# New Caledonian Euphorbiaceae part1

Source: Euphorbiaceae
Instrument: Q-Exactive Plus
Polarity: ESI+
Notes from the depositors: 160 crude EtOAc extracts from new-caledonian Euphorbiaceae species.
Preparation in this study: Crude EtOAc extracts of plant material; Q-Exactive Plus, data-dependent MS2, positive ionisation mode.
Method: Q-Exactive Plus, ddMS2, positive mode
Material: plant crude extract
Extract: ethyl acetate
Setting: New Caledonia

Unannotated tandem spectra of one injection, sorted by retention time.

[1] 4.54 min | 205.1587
| mz | relative abundance |
| ----- | ----- |
| 81.0704 | 66 |
| 83.0496 | 26 |
| 95.0859 | 44 |
| 105.0702 | 48 |
| 107.0858 | 29 |
| 119.0856 | 34 |
| 121.1013 | 28 |
| 123.1169 | 81 |
| 131.0855 | 40 |
| 145.1011 | 83 |
| 173.1324 | 37 |
| 175.1480 | 100 |
| 187.1481 | 53 |
| 205.1587 | 73 |

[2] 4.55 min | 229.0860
| mz | relative abundance |
| ----- | ----- |
| 141.0699 | 4 |
| 145.0649 | 3 |
| 153.0698 | 8 |
| 155.0855 | 25 |
| 159.0806 | 4 |
| 165.0699 | 13 |
| 168.0571 | 8 |
| 169.0648 | 76 |
| 170.0682 | 6 |
| 183.0805 | 100 |
| 184.0838 | 8 |
| 187.0753 | 31 |

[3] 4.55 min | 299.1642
| mz | relative abundance |
| ----- | ----- |
| 69.0705 | 5 |
| 169.0649 | 15 |
| 171.0808 | 11 |
| 183.0804 | 53 |
| 184.0871 | 7 |
| 185.0961 | 20 |
| 187.0755 | 9 |
| 197.0960 | 100 |
| 198.1015 | 12 |
| 199.1112 | 11 |
| 211.1114 | 14 |
| 229.0863 | 8 |
| 239.1427 | 20 |
| 299.1635 | 7 |

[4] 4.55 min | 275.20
| mz | relative abundance |
| ----- | ----- |
| 81.0704 | 40 |
| 91.0546 | 51 |
| 93.0702 | 36 |
| 95.0859 | 38 |
| 105.0701 | 89 |
| 107.0858 | 32 |
| 119.0856 | 77 |
| 131.0854 | 27 |
| 133.1011 | 100 |
| 145.1009 | 37 |
| 147.1167 | 82 |
| 159.1168 | 29 |
| 161.1324 | 26 |
| 275.2003 | 95 |

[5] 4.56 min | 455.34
| mz | relative abundance |
| ----- | ----- |
| 81.0703 | 51 |
| 95.0858 | 100 |
| 107.0858 | 91 |
| 109.1013 | 69 |
| 119.0856 | 91 |
| 121.1012 | 81 |
| 133.1012 | 68 |
| 145.1011 | 61 |
| 159.1167 | 58 |
| 187.1482 | 50 |
| 189.1640 | 63 |
| 190.1671 | 59 |
| 201.1638 | 69 |
| 202.1671 | 74 |

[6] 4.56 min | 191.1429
| mz | relative abundance |
| ----- | ----- |
| 71.0497 | 27 |
| 81.0703 | 33 |
| 93.0702 | 27 |
| 105.0701 | 35 |
| 107.0857 | 75 |
| 109.1014 | 55 |
| 121.1013 | 73 |
| 131.0855 | 50 |
| 133.1011 | 80 |
| 135.0804 | 38 |
| 147.1168 | 30 |
| 149.1323 | 26 |
| 173.1323 | 59 |
| 191.1429 | 100 |

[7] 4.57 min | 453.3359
| mz | relative abundance |
| ----- | ----- |
| 95.0859 | 92 |
| 105.0701 | 52 |
| 107.0859 | 87 |
| 109.1014 | 57 |
| 119.0858 | 81 |
| 121.1012 | 81 |
| 133.1012 | 59 |
| 145.1011 | 73 |
| 159.1169 | 85 |
| 173.1327 | 45 |
| 187.1483 | 73 |
| 189.1635 | 98 |
| 201.1636 | 100 |
| 215.1794 | 50 |

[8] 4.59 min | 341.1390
| mz | relative abundance |
| ----- | ----- |
| 123.0445 | 8 |
| 131.0494 | 7 |
| 133.0652 | 7 |
| 134.0365 | 9 |
| 135.0443 | 100 |
| 137.0601 | 8 |
| 149.0600 | 35 |
| 161.0599 | 6 |
| 173.0601 | 11 |
| 187.0756 | 9 |
| 263.1071 | 6 |
| 291.1018 | 7 |
| 326.1154 | 9 |
| 341.1389 | 67 |

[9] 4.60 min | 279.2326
| mz | relative abundance |
| ----- | ----- |
| 69.0708 | 100 |
| 81.0707 | 37 |
| 93.0706 | 33 |
| 95.0863 | 54 |
| 105.0706 | 14 |
| 107.0863 | 50 |
| 109.1019 | 22 |
| 111.1175 | 33 |
| 121.1018 | 66 |
| 123.1173 | 13 |
| 133.1017 | 15 |
| 135.1174 | 24 |
| 139.1121 | 13 |
| 147.1173 | 15 |

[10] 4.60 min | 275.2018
| mz | relative abundance |
| ----- | ----- |
| 67.0550 | 22 |
| 69.0707 | 24 |
| 81.0706 | 30 |
| 91.0549 | 39 |
| 93.0705 | 28 |
| 95.0862 | 28 |
| 105.0705 | 83 |
| 107.0861 | 27 |
| 119.0860 | 67 |
| 133.1015 | 100 |
| 145.1017 | 28 |
| 147.1172 | 68 |
| 159.1171 | 22 |
| 275.2012 | 83 |

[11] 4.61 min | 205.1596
| mz | relative abundance |
| ----- | ----- |
| 81.0706 | 50 |
| 93.0705 | 36 |
| 95.0861 | 50 |
| 105.0704 | 46 |
| 107.0861 | 42 |
| 121.1016 | 36 |
| 123.1172 | 55 |
| 131.0859 | 42 |
| 145.1015 | 72 |
| 147.1171 | 35 |
| 175.1486 | 60 |
| 187.0758 | 43 |
| 187.1484 | 40 |
| 205.1592 | 100 |

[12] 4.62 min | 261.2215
| mz | relative abundance |
| ----- | ----- |
| 69.0706 | 63 |
| 81.0704 | 41 |
| 93.0704 | 61 |
| 95.0860 | 74 |
| 107.0859 | 92 |
| 109.1015 | 48 |
| 121.1014 | 100 |
| 133.1012 | 47 |
| 135.1169 | 78 |
| 145.1012 | 41 |
| 147.1168 | 57 |
| 159.1170 | 40 |
| 203.1796 | 73 |
| 215.1794 | 65 |

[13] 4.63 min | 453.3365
| mz | relative abundance |
| ----- | ----- |
| 81.0702 | 46 |
| 95.0859 | 77 |
| 107.0857 | 75 |
| 109.1014 | 55 |
| 119.0855 | 68 |
| 121.1013 | 71 |
| 133.1011 | 56 |
| 145.1013 | 54 |
| 159.1167 | 49 |
| 173.1325 | 45 |
| 187.1478 | 65 |
| 189.1637 | 72 |
| 201.1635 | 100 |
| 215.1794 | 43 |

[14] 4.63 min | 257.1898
| mz | relative abundance |
| ----- | ----- |
| 95.0859 | 32 |
| 121.1013 | 49 |
| 131.0855 | 62 |
| 143.0855 | 32 |
| 145.1011 | 100 |
| 157.1011 | 56 |
| 159.1168 | 61 |
| 171.1167 | 49 |
| 173.1325 | 41 |
| 183.1169 | 37 |
| 185.1324 | 44 |
| 199.1480 | 49 |
| 239.1792 | 40 |
| 257.1899 | 90 |

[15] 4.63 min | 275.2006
| mz | relative abundance |
| ----- | ----- |
| 67.0548 | 33 |
| 79.0547 | 33 |
| 81.0703 | 54 |
| 91.0546 | 51 |
| 93.0702 | 58 |
| 95.0859 | 38 |
| 105.0701 | 86 |
| 107.0858 | 43 |
| 119.0856 | 86 |
| 121.1013 | 34 |
| 133.1012 | 100 |
| 147.1167 | 83 |
| 159.1167 | 32 |
| 275.2003 | 71 |

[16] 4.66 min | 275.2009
| mz | relative abundance |
| ----- | ----- |
| 69.0705 | 31 |
| 81.0704 | 47 |
| 91.0547 | 49 |
| 93.0704 | 33 |
| 95.0860 | 36 |
| 105.0703 | 74 |
| 107.0859 | 32 |
| 119.0858 | 77 |
| 131.0857 | 31 |
| 133.1013 | 100 |
| 145.1014 | 29 |
| 147.1169 | 80 |
| 159.1167 | 30 |
| 275.2008 | 91 |

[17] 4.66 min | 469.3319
| mz | relative abundance |
| ----- | ----- |
| 95.0860 | 48 |
| 107.0860 | 36 |
| 109.1015 | 31 |
| 121.1015 | 38 |
| 133.1013 | 51 |
| 135.1170 | 57 |
| 149.1327 | 37 |
| 173.1326 | 29 |
| 175.1484 | 31 |
| 187.1482 | 36 |
| 189.1639 | 57 |
| 215.1432 | 34 |
| 405.3162 | 39 |
| 451.3213 | 100 |

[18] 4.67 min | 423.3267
| mz | relative abundance |
| ----- | ----- |
| 69.0705 | 54 |
| 81.0704 | 59 |
| 95.0859 | 100 |
| 107.0857 | 49 |
| 109.1014 | 62 |
| 119.0856 | 49 |
| 121.1014 | 51 |
| 123.1169 | 54 |
| 147.1168 | 50 |
| 173.1324 | 50 |
| 187.1481 | 55 |
| 203.1794 | 49 |
| 239.1792 | 60 |
| 377.3204 | 89 |

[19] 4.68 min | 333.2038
| mz | relative abundance |
| ----- | ----- |
| 64.0145 | 19 |
| 64.0181 | 66 |
| 78.8815 | 5 |
| 197.0809 | 5 |
| 205.7927 | 6 |
| 333.2033 | 100 |

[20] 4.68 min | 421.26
| mz | relative abundance |
| ----- | ----- |
| 64.0103 | 7 |
| 64.0141 | 4 |
| 81.0703 | 5 |
| 93.0702 | 3 |
| 95.0859 | 5 |
| 107.0858 | 3 |
| 114.0916 | 4 |
| 119.0857 | 4 |
| 121.1013 | 4 |
| 133.1012 | 4 |
| 143.0313 | 4 |
| 145.0471 | 100 |
| 247.1301 | 4 |
| 299.1935 | 3 |

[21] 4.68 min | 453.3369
| mz | relative abundance |
| ----- | ----- |
| 95.0859 | 65 |
| 107.0858 | 67 |
| 109.1014 | 46 |
| 119.0857 | 58 |
| 121.1013 | 56 |
| 133.1012 | 49 |
| 135.1169 | 38 |
| 145.1013 | 53 |
| 147.1168 | 44 |
| 159.1166 | 58 |
| 175.1482 | 41 |
| 187.1480 | 59 |
| 189.1635 | 73 |
| 201.1636 | 100 |

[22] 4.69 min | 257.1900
| mz | relative abundance |
| ----- | ----- |
| 109.1014 | 17 |
| 121.1013 | 100 |
| 131.0856 | 22 |
| 135.0805 | 19 |
| 143.0853 | 22 |
| 145.1011 | 36 |
| 157.1012 | 30 |
| 159.1168 | 26 |
| 171.1165 | 20 |
| 173.1325 | 29 |
| 197.1322 | 17 |
| 199.1481 | 52 |
| 239.1794 | 20 |
| 257.1898 | 64 |

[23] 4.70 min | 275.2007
| mz | relative abundance |
| ----- | ----- |
| 67.0549 | 46 |
| 79.0548 | 54 |
| 81.0704 | 65 |
| 91.0546 | 55 |
| 93.0703 | 92 |
| 95.0859 | 51 |
| 105.0702 | 91 |
| 107.0858 | 75 |
| 119.0857 | 83 |
| 121.1013 | 63 |
| 133.1012 | 100 |
| 135.1169 | 53 |
| 147.1168 | 76 |
| 275.2005 | 53 |

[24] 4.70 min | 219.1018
| mz | relative abundance |
| ----- | ----- |
| 107.0859 | 16 |
| 119.0857 | 15 |
| 121.1014 | 16 |
| 131.0856 | 36 |
| 141.0698 | 16 |
| 145.1015 | 17 |
| 157.0648 | 19 |
| 159.0804 | 30 |
| 159.1169 | 31 |
| 174.0676 | 45 |
| 189.0910 | 100 |
| 201.0910 | 44 |
| 201.1638 | 22 |
| 219.1012 | 41 |

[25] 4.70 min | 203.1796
| mz | relative abundance |
| ----- | ----- |
| 81.0704 | 33 |
| 84.9602 | 16 |
| 93.0703 | 13 |
| 95.0859 | 52 |
| 105.0702 | 33 |
| 107.0859 | 27 |
| 109.1015 | 43 |
| 119.0858 | 38 |
| 121.1013 | 21 |
| 133.1013 | 43 |
| 147.1169 | 76 |
| 161.1324 | 26 |
| 175.1485 | 11 |
| 203.1795 | 100 |

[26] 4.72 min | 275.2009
| mz | relative abundance |
| ----- | ----- |
| 67.0549 | 22 |
| 81.0704 | 40 |
| 91.0547 | 39 |
| 93.0704 | 28 |
| 95.0860 | 31 |
| 105.0703 | 74 |
| 107.0859 | 28 |
| 119.0858 | 72 |
| 131.0858 | 22 |
| 133.1013 | 100 |
| 145.1012 | 26 |
| 147.1169 | 65 |
| 159.1168 | 25 |
| 275.2006 | 78 |

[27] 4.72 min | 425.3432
| mz | relative abundance |
| ----- | ----- |
| 81.0704 | 50 |
| 95.0860 | 82 |
| 107.0859 | 62 |
| 109.1016 | 50 |
| 119.0857 | 69 |
| 121.1015 | 62 |
| 133.1014 | 55 |
| 135.1170 | 48 |
| 147.1169 | 100 |
| 175.1482 | 51 |
| 187.1482 | 55 |
| 189.1638 | 54 |
| 201.1640 | 64 |
| 205.1591 | 40 |

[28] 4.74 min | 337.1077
| mz | relative abundance |
| ----- | ----- |
| 131.0492 | 100 |
| 135.0440 | 50 |
| 147.0439 | 7 |
| 161.0596 | 82 |
| 163.0388 | 5 |
| 175.0390 | 4 |
| 176.0468 | 9 |
| 177.0544 | 9 |
| 231.0803 | 10 |
| 259.0755 | 6 |
| 261.0909 | 39 |
| 289.0857 | 37 |
| 319.0964 | 15 |
| 337.1065 | 13 |

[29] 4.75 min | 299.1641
| mz | relative abundance |
| ----- | ----- |
| 60.0451 | 6 |
| 69.0705 | 4 |
| 173.0965 | 4 |
| 183.0806 | 10 |
| 197.0962 | 40 |
| 198.1025 | 5 |
| 209.0963 | 14 |
| 211.1118 | 100 |
| 212.1176 | 14 |
| 213.1274 | 4 |
| 215.1067 | 5 |
| 227.1069 | 9 |
| 253.1586 | 8 |
| 299.1661 | 5 |

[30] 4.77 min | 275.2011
| mz | relative abundance |
| ----- | ----- |
| 81.0704 | 42 |
| 91.0546 | 47 |
| 93.0703 | 32 |
| 95.0859 | 30 |
| 105.0701 | 81 |
| 107.0858 | 30 |
| 119.0857 | 77 |
| 131.0855 | 25 |
| 133.1012 | 100 |
| 145.1011 | 26 |
| 147.1168 | 72 |
| 159.1166 | 27 |
| 173.1324 | 25 |
| 275.2005 | 85 |
